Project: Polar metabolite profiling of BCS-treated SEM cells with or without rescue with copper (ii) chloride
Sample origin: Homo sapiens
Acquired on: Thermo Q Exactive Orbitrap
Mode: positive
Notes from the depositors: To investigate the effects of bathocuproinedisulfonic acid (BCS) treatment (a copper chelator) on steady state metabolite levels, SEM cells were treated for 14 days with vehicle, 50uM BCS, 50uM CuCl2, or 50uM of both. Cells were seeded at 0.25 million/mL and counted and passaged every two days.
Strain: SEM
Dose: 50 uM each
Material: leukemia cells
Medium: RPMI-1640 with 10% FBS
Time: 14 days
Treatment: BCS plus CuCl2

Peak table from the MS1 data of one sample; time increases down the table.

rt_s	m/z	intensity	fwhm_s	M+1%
606	254.108	1.1e5	81	-
606	287.221	9.0e4	499	-
606	136.076	8.8e4	31	-
606	228.050	8.5e4	15	-
606	193.158	7.6e4	7	-
606	723.508	7.5e4	43	-
607	120.066	7.1e5	15	-
607	255.009	1.9e5	19	-
607	190.071	1.8e5	37	-
607	260.076	1.8e5	13	-
607	170.058	1.6e5	30	-
607	190.107	1.6e5	201	-
607	174.040	1.3e5	13	-
607	237.196	1.2e5	146	-
607	247.045	1.1e5	10	-
607	480.073	1.0e5	15	-
607	116.107	9.9e4	31	-
607	121.966	9.8e4	52	-
607	294.082	9.7e4	31	-
607	472.128	9.6e4	22	-
607	338.034	9.5e4	15	-
607	328.011	9.3e4	104	-
607	223.064	8.7e4	16	-
607	273.119	8.6e4	7	-
607	146.045	8.0e4	13	-
607	87.044	7.5e4	12	-
607	219.057	7.1e4	12	-
609	102.128	8.1e5	170	-
609	210.061	7.6e5	15	13
609	190.200	4.2e5	63	-
609	332.044	2.0e5	24	-
609	358.367	1.6e5	39	-
609	278.087	1.6e5	24	-
609	320.108	1.6e5	12	-
609	264.071	1.5e5	15	-
609	178.071	1.4e5	18	-
609	222.097	1.3e5	18	-
609	132.102	1.2e5	81	-
609	215.066	1.2e5	24	-
609	131.034	1.1e5	24	-
